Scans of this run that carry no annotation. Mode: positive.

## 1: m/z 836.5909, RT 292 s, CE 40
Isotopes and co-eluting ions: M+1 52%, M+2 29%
184.0730 = 100
86.0970 = 27
124.9998 = 18
778.5366 = 10
71.0735 = 6
60.0817 = 4
98.9848 = 2
651.5282 = 2
467.7526 = 2
515.0579 = 2
175.9165 = 2
101.9904 = 2

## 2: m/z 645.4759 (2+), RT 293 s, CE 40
645.4764 = 100
102.0917 = 66
340.3203 = 22
283.2625 = 19
123.1169 = 14
202.1069 = 10
145.0495 = 6
868.5536 = 5
284.1858 = 5
1106.7881 = 5
95.0862 = 5
285.1815 = 4
128.1068 = 4
91.0546 = 3
93.0702 = 3
284.2660 = 2
1107.7601 = 2
341.3237 = 2

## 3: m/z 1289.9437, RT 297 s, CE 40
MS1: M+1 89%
1289.9419 = 100
102.0917 = 41
340.3200 = 15
283.2623 = 14
202.1067 = 8
123.1167 = 7
145.0493 = 4
385.2702 = 3
128.1072 = 3
324.2181 = 2
623.5043 = 2
95.0863 = 2
99.0446 = 2
705.5818 = 2
988.7524 = 2
750.5251 = 1
467.3485 = 1
906.6770 = 1

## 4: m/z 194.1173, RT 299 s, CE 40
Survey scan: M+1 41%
194.1171 = 100
135.0439 = 84
58.0660 = 17
107.0492 = 11
176.1064 = 7
152.0702 = 5
133.0646 = 5
149.0595 = 4
148.1119 = 3
78.0748 = 3
62.0507 = 2

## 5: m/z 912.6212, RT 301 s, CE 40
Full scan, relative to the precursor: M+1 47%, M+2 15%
184.0730 = 100
86.0970 = 34
124.9999 = 26
854.5632 = 10
98.9845 = 6
71.0735 = 4
827.5397 = 4
768.4662 = 2
574.2090 = 2
207.0317 = 2
787.7010 = 2
97.9863 = 2
112.0570 = 2

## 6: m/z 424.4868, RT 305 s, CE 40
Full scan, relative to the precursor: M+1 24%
424.4859 = 100
88.1125 = 7
57.0706 = 7
89.0601 = 5
228.2679 = 4
239.1491 = 3
133.0855 = 3
323.9168 = 2
189.0728 = 2
218.0778 = 2
206.7948 = 2
63.0107 = 2
71.0862 = 2
85.0336 = 2

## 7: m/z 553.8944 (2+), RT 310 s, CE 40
553.8934 = 100
202.1069 = 83
145.0493 = 61
102.0917 = 52
340.3196 = 45
283.2615 = 33
84.0813 = 32
81.0703 = 31
123.1168 = 29
823.5955 = 18
99.0443 = 18
284.1855 = 10
88.1127 = 9
95.0860 = 7
102.1278 = 6
685.3912 = 6
367.7713 = 6
236.6561 = 6

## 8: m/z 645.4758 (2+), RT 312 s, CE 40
645.4751 = 100
340.3200 = 27
102.0916 = 23
283.2621 = 21
202.1069 = 18
123.1170 = 15
184.1690 = 11
145.0493 = 9
285.1811 = 7
868.5505 = 6
284.1840 = 6
494.8782 = 5
595.4304 = 3
166.1594 = 3
95.0861 = 3
128.1071 = 3
495.3848 = 2
245.1497 = 2

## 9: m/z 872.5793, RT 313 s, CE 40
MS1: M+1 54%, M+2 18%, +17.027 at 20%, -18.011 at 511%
184.0730 = 100
86.0969 = 29
124.9998 = 21
71.0736 = 5
98.9845 = 4
872.5684 = 4
104.1073 = 2

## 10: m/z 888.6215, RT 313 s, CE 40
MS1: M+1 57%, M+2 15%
184.0730 = 100
86.0969 = 31
124.9998 = 22
830.5675 = 11
71.0736 = 4
98.9844 = 3
104.1072 = 2

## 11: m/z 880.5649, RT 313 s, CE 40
184.0730 = 100
86.0970 = 30
124.9998 = 22
98.9845 = 4
71.0737 = 4
104.1072 = 2

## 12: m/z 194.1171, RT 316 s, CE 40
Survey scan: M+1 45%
194.1173 = 100
135.0439 = 74
58.0659 = 19
107.0494 = 12
149.0602 = 6
84.0655 = 5
148.1120 = 5
69.9586 = 5
133.0650 = 5
152.0705 = 5
87.8658 = 4
97.0836 = 4
64.0403 = 4

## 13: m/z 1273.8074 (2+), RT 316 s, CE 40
184.0731 = 100
550.3284 = 80
502.3279 = 48
1134.1829 = 30
551.3311 = 25
1998.2773 = 20
1997.2916 = 19
1133.7019 = 14
951.0421 = 13
830.5616 = 12
198.0880 = 12
1134.6925 = 12
647.5045 = 12
503.3304 = 10
950.5582 = 10
2046.2830 = 9
1167.7264 = 9
831.5643 = 8

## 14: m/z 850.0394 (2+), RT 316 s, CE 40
184.0731 = 100
125.0000 = 29
502.3271 = 24
850.0422 = 22
550.3264 = 19
832.5861 = 15
709.9261 = 10
709.4310 = 9
1149.7515 = 8
1197.7535 = 8
647.5023 = 8
367.1942 = 8
319.1956 = 7
503.3338 = 6
163.0149 = 6
1196.7491 = 5
1148.7415 = 5
185.0773 = 5

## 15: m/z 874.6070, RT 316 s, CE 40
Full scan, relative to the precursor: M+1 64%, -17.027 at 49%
184.0729 = 100
86.0969 = 33
124.9999 = 22
830.5712 = 7
185.0763 = 7
831.2428 = 6
634.1962 = 6
222.1893 = 5

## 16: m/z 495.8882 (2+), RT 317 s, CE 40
495.8880 = 100
311.2941 = 24
123.1169 = 23
102.0916 = 23
202.1068 = 22
81.0704 = 22
368.3513 = 22
84.0813 = 17
140.1431 = 12
145.0493 = 11
541.3467 = 8
95.0858 = 5
258.1699 = 3
341.2433 = 3
353.7516 = 3
369.3562 = 3
851.6328 = 2
79.0550 = 2

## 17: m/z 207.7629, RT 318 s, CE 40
64.4646 = 100
138.5758 = 97
60.6344 = 94
143.2704 = 93
176.7375 = 90
166.0865 = 89
151.0293 = 84
95.6520 = 81

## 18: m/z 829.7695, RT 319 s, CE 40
184.0730 = 100
86.0969 = 22
124.9999 = 16
60.0815 = 5
98.9844 = 3
71.0735 = 2

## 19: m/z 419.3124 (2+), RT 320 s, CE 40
419.3126 = 100
312.2521 = 90
283.2624 = 53
123.1168 = 46
81.0704 = 46
102.0917 = 44
216.1226 = 42
340.3202 = 36
202.1066 = 32
84.0813 = 32
159.0648 = 27
99.0442 = 20
71.0861 = 16
115.0389 = 15
145.0495 = 15
149.0231 = 14
416.2257 = 11
85.1017 = 10

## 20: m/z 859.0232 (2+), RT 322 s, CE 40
550.3281 = 100
184.0730 = 78
502.3274 = 66
124.9999 = 31
163.0154 = 21
887.4788 = 21
1167.7250 = 17
551.3345 = 17
647.5043 = 14
503.3354 = 10
185.0761 = 9
1215.7111 = 9
212.1039 = 8
181.0254 = 6
283.0200 = 6
521.2355 = 6
1700.7825 = 6
903.5948 = 5

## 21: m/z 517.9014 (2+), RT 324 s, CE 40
517.9014 = 100
102.0917 = 95
368.3510 = 27
84.0813 = 25
81.0705 = 20
311.2943 = 20
123.1165 = 18
202.1066 = 15
585.3734 = 11
851.6284 = 8
145.0495 = 8
128.1074 = 5
284.1838 = 4
384.3113 = 4
88.1125 = 4
95.0860 = 3
438.3305 = 3
601.8710 = 3

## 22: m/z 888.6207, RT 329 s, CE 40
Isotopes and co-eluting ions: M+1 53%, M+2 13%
184.0731 = 100
86.0970 = 28
124.9998 = 20
830.5656 = 13
71.0737 = 3
98.9845 = 3
104.1073 = 2

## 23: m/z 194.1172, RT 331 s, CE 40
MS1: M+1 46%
194.1172 = 100
135.0439 = 84
58.0660 = 23
107.0491 = 15
176.1061 = 7
149.0593 = 6
152.0702 = 5
148.1116 = 3
61.9327 = 3
108.1359 = 3

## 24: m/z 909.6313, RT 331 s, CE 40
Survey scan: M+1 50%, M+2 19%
88.1126 = 100
184.0731 = 4
623.5009 = 2
86.0971 = 2
71.0864 = 1

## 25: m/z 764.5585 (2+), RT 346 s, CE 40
184.0730 = 100
575.5023 = 57
764.5572 = 19
124.9998 = 17
623.4960 = 8
109.1014 = 3
123.1168 = 2
337.2724 = 1
107.0856 = 1

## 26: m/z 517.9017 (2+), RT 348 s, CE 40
517.9014 = 100
102.0916 = 39
84.0813 = 36
311.2935 = 32
368.3516 = 31
81.0704 = 28
123.1168 = 27
202.1070 = 25
184.1695 = 14
145.0493 = 12
284.1852 = 10
467.8576 = 8
585.3743 = 8
95.0858 = 6
85.0652 = 5
285.1789 = 5
227.1391 = 4
88.1124 = 3

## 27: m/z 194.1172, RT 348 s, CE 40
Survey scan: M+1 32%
194.1171 = 100
135.0438 = 82
58.0659 = 24
107.0494 = 15
134.0957 = 4
176.1066 = 4
133.0645 = 4
152.0702 = 4
148.1113 = 3
95.0954 = 3
50.9711 = 3
152.1534 = 3

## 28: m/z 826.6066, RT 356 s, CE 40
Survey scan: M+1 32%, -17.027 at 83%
184.0732 = 100
86.0970 = 35
124.9997 = 24
71.0736 = 5
60.0814 = 4
98.9841 = 3
154.9829 = 3
321.3743 = 3
95.0864 = 3
137.8989 = 2
75.0993 = 2

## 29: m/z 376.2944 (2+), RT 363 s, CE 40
376.2939 = 100
130.0863 = 76
73.0291 = 38
283.2626 = 38
123.1168 = 36
81.0705 = 27
340.3200 = 27
102.0917 = 21
84.0815 = 16
540.4245 = 14
95.0858 = 9
57.0706 = 8
67.0547 = 6
58.0659 = 6
341.3243 = 6
330.1904 = 6
541.4298 = 5
60.0816 = 4

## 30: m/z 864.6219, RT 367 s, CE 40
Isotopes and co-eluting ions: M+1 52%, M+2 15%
184.0730 = 100
86.0969 = 30
124.9998 = 21
806.5682 = 13
60.0816 = 5
98.9846 = 4
71.0736 = 3
104.1073 = 2
88.1128 = 2
69.9585 = 2
717.8160 = 2
73.0196 = 1
91.0542 = 1
82.9318 = 1

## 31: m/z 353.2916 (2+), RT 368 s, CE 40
312.2523 = 100
202.1067 = 32
283.2620 = 26
312.7543 = 25
102.0915 = 17
145.0493 = 16
58.0659 = 13
84.0812 = 11
123.1170 = 11
81.0704 = 11
140.1433 = 8
95.0860 = 6
340.3213 = 6
57.0707 = 5
69.0705 = 4
79.0547 = 4
67.0546 = 4
184.1325 = 4

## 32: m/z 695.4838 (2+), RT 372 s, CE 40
695.4836 = 100
202.1070 = 46
145.0493 = 29
340.3194 = 20
102.0917 = 19
283.2619 = 17
123.1168 = 15
99.0445 = 7
1106.7725 = 6
284.1852 = 5
968.5668 = 4
228.1226 = 4
101.0238 = 3
284.2646 = 3
341.3230 = 2
324.2154 = 2
381.1528 = 2
945.7380 = 2

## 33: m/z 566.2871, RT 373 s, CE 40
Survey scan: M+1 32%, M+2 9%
102.0553 = 100
58.0659 = 7
88.1124 = 1
465.2382 = 1

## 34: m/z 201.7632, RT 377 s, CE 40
58.6128 = 100

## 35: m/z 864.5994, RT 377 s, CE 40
184.0730 = 100
86.0969 = 27
124.9998 = 20
806.5659 = 12
60.0816 = 5
98.9845 = 4
71.0737 = 3
104.1072 = 2

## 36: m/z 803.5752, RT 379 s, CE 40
184.0730 = 100
86.0969 = 33
124.9997 = 26
185.0765 = 11
98.9846 = 6
60.0815 = 5
71.0737 = 4
803.5679 = 4
174.8917 = 3
87.0998 = 3
787.3470 = 3
481.5204 = 3
131.1646 = 3
275.1072 = 2

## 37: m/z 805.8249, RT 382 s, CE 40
184.0730 = 100
86.0969 = 24
124.9998 = 16
60.0816 = 5
98.9846 = 3
71.0735 = 3
104.1072 = 1

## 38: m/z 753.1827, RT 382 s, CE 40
184.0730 = 100
461.5881 = 56
90.0192 = 42
127.0168 = 42
100.1588 = 41
89.3898 = 39
60.3720 = 35

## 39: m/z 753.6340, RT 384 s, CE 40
184.0732 = 100
445.3761 = 62
86.0972 = 60
219.7993 = 60
511.4268 = 59
105.9770 = 48
99.9427 = 46

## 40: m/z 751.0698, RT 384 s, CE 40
184.0732 = 100
629.3937 = 55
502.5201 = 54
179.8748 = 52
683.4637 = 52
281.1594 = 51
60.0529 = 51
358.6711 = 50

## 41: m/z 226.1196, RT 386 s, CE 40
184.0731 = 100
86.0968 = 96
208.1693 = 51
226.1210 = 51
184.0945 = 51
124.9998 = 48
189.9430 = 38
81.0958 = 38

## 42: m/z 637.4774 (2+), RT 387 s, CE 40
637.4757 = 100
202.1072 = 26
123.1170 = 18
368.3521 = 18
102.0919 = 17
311.2934 = 16
140.1431 = 13
145.0494 = 11
495.3423 = 8
95.0860 = 7
171.1259 = 6
341.2432 = 6
479.4445 = 5
311.1635 = 4
627.9042 = 4
198.6211 = 4
174.1440 = 4
926.8744 = 4

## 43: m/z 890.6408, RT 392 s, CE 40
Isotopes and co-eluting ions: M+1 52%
184.0730 = 100
86.0969 = 31
124.9998 = 20
832.5820 = 11
98.9845 = 4
71.0736 = 3
104.1076 = 3
685.0956 = 1
602.1378 = 1
417.1183 = 1
614.2041 = 1
262.0373 = 1
198.1770 = 1

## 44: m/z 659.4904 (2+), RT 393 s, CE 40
102.0916 = 100
659.4907 = 52
368.3503 = 27
311.2944 = 23
202.1070 = 21
123.1172 = 19
145.0494 = 11
369.3548 = 8
285.1820 = 7
284.1857 = 6
95.0860 = 6
312.2982 = 5
128.1070 = 5
869.5486 = 5
133.0855 = 4
1300.6414 = 4
485.2847 = 4
313.2723 = 4

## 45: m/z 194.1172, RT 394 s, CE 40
194.1170 = 100
135.0439 = 79
58.0659 = 21
107.0493 = 14
176.1062 = 8
149.0605 = 6
148.1122 = 5
134.0963 = 5
78.0480 = 4

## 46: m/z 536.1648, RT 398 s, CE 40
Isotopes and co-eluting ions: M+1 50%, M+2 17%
299.0608 = 100
91.0578 = 41
167.0552 = 35
149.0447 = 33
73.0475 = 31
344.9755 = 25
415.0357 = 24
281.0497 = 24
266.9992 = 15
283.0296 = 13
503.1053 = 10
225.0425 = 10
359.0291 = 8
239.0941 = 8
221.0842 = 4
459.1308 = 3
371.0993 = 3
108.1337 = 3

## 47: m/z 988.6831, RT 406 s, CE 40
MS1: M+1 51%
102.1280 = 100
627.5359 = 7
85.1018 = 5
816.2043 = 2
713.5599 = 2
758.8568 = 2
778.6146 = 1
100.9801 = 1
83.8728 = 1

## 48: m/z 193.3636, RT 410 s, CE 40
72.0827 = 100
60.9416 = 92
111.8581 = 91
151.1118 = 87
50.9386 = 85

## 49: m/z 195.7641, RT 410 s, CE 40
74.0658 = 100
143.0745 = 88
66.0053 = 88
70.0715 = 84

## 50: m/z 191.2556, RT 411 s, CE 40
149.0234 = 100
74.3640 = 28

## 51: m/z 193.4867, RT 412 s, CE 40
73.7114 = 100
142.7348 = 97

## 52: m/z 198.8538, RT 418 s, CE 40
74.0971 = 100
100.0763 = 26
83.0863 = 10
72.0452 = 9

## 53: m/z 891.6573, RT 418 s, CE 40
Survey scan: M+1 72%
102.1280 = 100
649.5177 = 41
184.0732 = 4
67.0550 = 4
91.0547 = 3
93.0704 = 3
79.0548 = 3
131.0857 = 3
81.0703 = 2
105.0703 = 2
95.0860 = 2
121.1012 = 2
109.1014 = 1
595.0396 = 1
757.2062 = 1
339.2863 = 1
473.4859 = 1
69.0705 = 1

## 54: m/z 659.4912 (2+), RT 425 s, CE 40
659.4916 = 100
202.1070 = 31
368.3511 = 28
102.0916 = 21
311.2937 = 20
145.0494 = 13
123.1166 = 13
184.1687 = 13
508.8949 = 6
284.1854 = 5
96.5877 = 5
609.4478 = 5
313.2741 = 4
314.2767 = 4
227.1402 = 3
285.1826 = 3
868.5431 = 3
485.2852 = 3

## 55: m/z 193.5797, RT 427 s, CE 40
135.0439 = 100
58.0659 = 46
109.1021 = 31
176.1076 = 30
131.9835 = 26

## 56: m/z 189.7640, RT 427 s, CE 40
85.2642 = 100
94.9310 = 92
73.8346 = 91
77.3614 = 89
87.2317 = 86

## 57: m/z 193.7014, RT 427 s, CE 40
135.0439 = 100
58.0659 = 27
152.0704 = 18
120.9768 = 17
95.9110 = 16
153.9809 = 16
84.8667 = 14
139.0382 = 13

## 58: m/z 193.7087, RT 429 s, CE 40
135.0436 = 100
58.0659 = 28
97.0492 = 12

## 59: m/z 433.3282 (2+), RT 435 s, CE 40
433.3304 = 100
326.2682 = 79
81.0705 = 52
311.2929 = 51
123.1171 = 40
202.1074 = 38
102.0918 = 38
326.7709 = 31
84.0814 = 30
216.1230 = 30
368.3520 = 20
99.0445 = 19
145.0499 = 17
314.4132 = 12
70.4207 = 12
243.2733 = 12
115.0395 = 11
699.4489 = 11

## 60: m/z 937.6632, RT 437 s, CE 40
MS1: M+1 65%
88.1126 = 100
184.0730 = 7
651.5297 = 3
820.5839 = 2
124.9998 = 2
86.0969 = 2
368.0703 = 1
205.8974 = 1
108.0774 = 1
103.0735 = 1
79.9853 = 1

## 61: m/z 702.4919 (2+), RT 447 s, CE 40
702.4921 = 100
283.2622 = 25
340.3203 = 22
102.0917 = 22
123.1169 = 18
216.1228 = 17
202.1070 = 15
159.0648 = 12
145.0491 = 10
595.4316 = 8
99.0444 = 7
284.1853 = 6
391.7436 = 5
285.1813 = 5
982.5727 = 5
184.0736 = 4
494.8802 = 4
453.8439 = 4

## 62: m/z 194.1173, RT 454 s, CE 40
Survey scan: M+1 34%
194.1173 = 100
135.0440 = 93
58.0660 = 23
107.0493 = 14
148.1122 = 6
176.1071 = 6
149.0589 = 5
124.0762 = 4
189.0159 = 4
134.0967 = 3
101.0060 = 3
50.0786 = 3
110.9711 = 3

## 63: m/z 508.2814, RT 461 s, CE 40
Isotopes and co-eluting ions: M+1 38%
508.2795 = 100
155.0105 = 99
88.1126 = 96
79.0547 = 76
213.9665 = 73
494.4536 = 66
58.9319 = 54
74.0971 = 53

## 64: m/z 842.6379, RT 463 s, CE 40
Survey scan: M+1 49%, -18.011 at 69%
184.0730 = 100
86.0969 = 27
124.9998 = 20
784.5867 = 7
60.0816 = 5
71.0736 = 4
98.9846 = 3
104.1069 = 2
59.0000 = 1
79.0549 = 1
59.0185 = 1
203.8066 = 1

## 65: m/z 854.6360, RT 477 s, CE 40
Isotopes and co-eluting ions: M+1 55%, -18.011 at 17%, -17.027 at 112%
184.0730 = 100
86.0969 = 25
124.9997 = 19
796.5825 = 10
60.0816 = 5
71.0734 = 3
98.9846 = 3
720.7281 = 2
412.9154 = 2
605.9202 = 2
546.1526 = 2

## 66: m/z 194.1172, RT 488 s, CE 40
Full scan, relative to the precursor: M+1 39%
194.1172 = 100
135.0439 = 87
58.0660 = 23
107.0496 = 13
176.1065 = 4
148.1120 = 4
124.0754 = 3
133.0640 = 3
152.0695 = 3
149.0600 = 3
105.0700 = 3

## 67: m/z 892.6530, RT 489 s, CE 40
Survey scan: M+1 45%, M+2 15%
184.0730 = 100
86.0969 = 27
124.9998 = 23
834.5947 = 12
71.0738 = 3
98.9845 = 3
104.1073 = 2
394.7377 = 2
254.9716 = 2
94.0962 = 2
134.9133 = 2

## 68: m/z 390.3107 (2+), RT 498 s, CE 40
130.0863 = 100
390.3092 = 90
123.1169 = 39
73.0290 = 38
81.0704 = 35
311.2933 = 31
102.0918 = 30
368.3525 = 28
84.0813 = 21
96.5884 = 15
568.4585 = 12
312.2963 = 9
95.0861 = 9
57.0708 = 7
330.1921 = 7
58.0661 = 6
248.8256 = 6
74.5417 = 6

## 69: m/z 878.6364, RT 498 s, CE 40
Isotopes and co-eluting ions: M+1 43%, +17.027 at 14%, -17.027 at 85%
184.0731 = 100
86.0969 = 33
124.9999 = 21
500.9792 = 9
637.5788 = 7
376.6834 = 6

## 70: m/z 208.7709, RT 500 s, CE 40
96.5806 = 100
84.0154 = 39
76.6575 = 36
65.6997 = 35
58.8779 = 33
117.8054 = 32
53.7353 = 32
143.1713 = 32
56.5644 = 31
51.1226 = 31
159.6511 = 31
128.7435 = 28

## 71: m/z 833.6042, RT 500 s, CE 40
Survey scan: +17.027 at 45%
184.0728 = 100
86.0967 = 36
125.0000 = 30
686.6233 = 22
316.8554 = 21

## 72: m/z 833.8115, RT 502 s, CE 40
184.0730 = 100
86.0969 = 24
124.9998 = 18
60.0816 = 4
98.9845 = 4
71.0736 = 4
104.1072 = 2

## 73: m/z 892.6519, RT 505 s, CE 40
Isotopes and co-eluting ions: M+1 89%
184.0730 = 100
86.0970 = 30
124.9998 = 20
834.5948 = 14
71.0735 = 5
98.9846 = 4
104.1071 = 2
149.8507 = 2
397.3677 = 1
73.0787 = 1
172.7866 = 1
275.8567 = 1
72.0051 = 1

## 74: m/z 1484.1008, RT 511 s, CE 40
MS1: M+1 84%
184.0730 = 100
734.5688 = 39
124.9998 = 23
104.1072 = 2

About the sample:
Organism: Mus musculus
MS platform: Thermo Q Exactive Plus Orbitrap
Time: 3 days post-surgery
Genotype: Fgf21 floxed control (wild type)
Method: positive ion mode, reversed phase C18
Material: heart
Treatment: sham surgery (control)
Sample: sample source: Heart
Study: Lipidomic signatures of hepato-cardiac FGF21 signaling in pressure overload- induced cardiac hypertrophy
